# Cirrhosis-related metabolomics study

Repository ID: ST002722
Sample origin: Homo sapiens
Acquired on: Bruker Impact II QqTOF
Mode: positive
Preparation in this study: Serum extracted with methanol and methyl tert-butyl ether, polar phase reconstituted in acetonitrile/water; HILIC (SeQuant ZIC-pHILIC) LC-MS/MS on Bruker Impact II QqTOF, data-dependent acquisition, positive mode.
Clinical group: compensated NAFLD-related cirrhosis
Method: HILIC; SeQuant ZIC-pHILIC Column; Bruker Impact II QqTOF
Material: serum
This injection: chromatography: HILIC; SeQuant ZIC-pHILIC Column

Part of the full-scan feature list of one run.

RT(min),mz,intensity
30.57,124.092,6.6e2
30.57,325.280,5.8e2
30.57,102.132,5.4e2
30.57,459.257,4.0e2
30.59,199.175,5.8e2
30.59,664.466,4.5e2
30.60,339.296,6.9e2
30.60,628.384,5.9e2
30.60,723.949,5.6e2
30.60,251.194,4.7e2
30.62,191.170,1.9e3
30.63,205.093,6.2e2
30.63,119.092,5.8e2
30.63,91.058,5.8e2
30.64,199.139,5.8e2
30.64,328.327,5.0e2
30.64,267.237,3.7e2
30.69,145.139,5.8e2
30.73,227.172,6.6e2
30.73,124.091,4.9e2
30.73,300.261,4.8e2
30.73,239.154,4.4e2
30.73,147.118,4.3e2
30.75,229.206,6.5e2
30.76,244.196,6.8e2
30.76,272.229,3.7e2
30.76,109.107,3.6e2
30.77,141.118,6.0e2
30.78,227.206,6.6e2
30.80,328.292,5.6e2
30.81,420.340,8.4e2
30.81,144.988,6.1e2
30.81,339.295,5.0e2
30.86,325.316,1.0e3
30.88,283.233,8.8e2
30.88,211.176,6.2e2
30.89,311.301,1.3e3
30.89,344.235,7.9e2
30.89,163.138,5.6e2
30.89,115.092,4.9e2
30.89,251.994,4.9e2
30.90,128.088,5.8e2
30.90,113.065,4.6e2
30.93,115.075,6.9e2
30.93,155.112,5.2e2
30.94,696.935,7.4e2
30.94,147.119,5.4e2
30.94,388.260,5.1e2
30.94,109.106,4.9e2
30.94,284.272,4.1e2
30.96,241.223,6.5e2
30.97,393.253,4.9e2
30.97,216.129,5.4e2
30.98,723.946,7.2e2
30.98,199.102,6.2e2
30.99,342.307,4.9e2
30.99,213.191,4.3e2
31.01,268.020,9.9e2
31.01,229.206,5.9e2
31.01,281.254,5.2e2
31.03,73.068,7.1e2
31.03,312.306,4.6e2
31.03,329.218,6.6e2
31.08,251.192,5.5e2
31.09,141.118,8.7e2
31.09,152.087,6.7e2
31.09,682.495,5.3e2
31.11,150.097,1.3e3
31.11,133.110,4.6e2
31.11,561.316,3.9e2
31.12,199.175,5.5e2
31.12,130.069,5.3e2
31.16,364.054,5.1e2
31.16,136.067,6.8e2
31.16,171.107,5.5e2
31.19,200.170,7.1e2
31.19,185.122,6.2e2
31.19,109.080,8.4e2
31.19,227.171,8.4e2
31.19,213.154,5.4e2
31.19,109.105,4.7e2
31.20,210.094,6.3e2
31.20,420.334,4.9e2
31.22,154.067,5.5e2
31.22,117.096,4.7e2
31.22,459.260,4.2e2
31.23,416.224,9.0e2
31.23,137.076,6.8e2
31.23,73.068,5.3e2
31.23,344.232,5.2e2
31.25,300.260,6.2e2
31.25,126.059,6.1e2
31.25,241.185,5.8e2
31.25,388.262,6.6e2
31.25,155.112,5.9e2
31.27,311.266,6.3e2
31.27,339.296,4.7e2
31.29,664.468,6.7e2
31.30,119.092,6.5e2
31.30,102.132,5.7e2
31.30,144.987,4.1e2
31.32,123.060,8.8e2
31.32,433.251,7.9e2
31.32,124.092,6.8e2
31.32,420.338,6.5e2
31.32,339.352,5.8e2
31.32,315.239,8.3e2
31.32,368.075,6.8e2
31.32,141.119,6.7e2
31.32,210.095,5.6e2
31.32,193.149,5.0e2
31.34,496.344,7.6e2
31.34,115.076,7.2e2
31.34,152.087,4.8e2
31.37,126.060,6.5e2
31.37,364.052,4.7e2
31.38,419.322,4.9e2
31.38,432.290,4.1e2
31.42,213.155,7.0e2
31.43,435.258,7.0e2
31.43,696.939,6.1e2
31.43,137.077,5.6e2
31.43,300.261,5.0e2
31.44,311.205,6.9e2
31.44,344.233,5.8e2
31.44,227.207,5.3e2
31.44,239.154,5.2e2
31.47,146.087,8.3e2
31.47,314.309,3.8e2
31.47,628.384,6.5e2
31.47,241.223,5.4e2
31.47,199.102,4.8e2
31.47,144.987,3.8e2
31.51,255.202,7.6e2
31.51,163.138,6.4e2
31.51,281.254,5.5e2
31.51,251.995,5.3e2
31.52,211.175,5.7e2
31.53,437.275,4.8e2
31.55,153.072,7.3e2
31.55,311.268,5.6e2
31.55,300.296,4.9e2
31.55,109.106,4.3e2
31.56,147.119,7.9e2
31.56,452.287,7.4e2
31.56,340.042,6.2e2
31.56,300.261,6.1e2
31.58,115.091,6.4e2
31.61,393.248,8.2e2
31.61,682.496,5.3e2
31.63,229.205,7.2e2
31.63,329.216,6.6e2
31.63,696.932,5.2e2
31.63,239.156,4.2e2
31.64,435.262,7.7e2
31.64,73.069,7.0e2
31.65,128.086,6.9e2
31.65,91.058,6.0e2
31.65,155.112,5.8e2
31.72,344.235,7.8e2
31.72,723.941,4.6e2
31.72,681.494,1.4e3
31.72,283.234,8.2e2
31.72,241.188,5.6e2
31.72,391.290,5.5e2
31.74,364.057,7.4e2
31.76,403.101,1.2e3
31.76,102.132,5.6e2
31.77,172.139,8.1e2
31.77,435.258,7.4e2
31.78,420.338,8.7e2
31.78,171.107,5.9e2
31.78,313.280,4.1e2
31.78,658.229,4.1e2
31.79,696.939,6.6e2
31.81,393.246,8.5e2
31.81,339.339,5.3e2
31.81,109.106,4.9e2
31.81,101.064,4.8e2
31.81,269.254,1.0e3
31.81,152.087,9.1e2
31.81,628.378,8.9e2
31.84,119.091,6.3e2
31.84,428.289,5.2e2
31.84,227.170,4.7e2
31.85,159.071,5.3e2
31.85,163.137,4.9e2
31.87,239.155,5.8e2
31.87,342.311,3.6e2
31.91,153.071,6.6e2
31.91,345.211,6.2e2
31.93,141.118,8.5e2
31.93,200.172,6.9e2
31.93,210.093,6.9e2
31.93,124.044,5.4e2
31.97,628.390,6.0e2
31.97,432.288,5.7e2
31.97,199.104,5.5e2
31.97,251.191,5.1e2
31.97,347.204,8.3e2
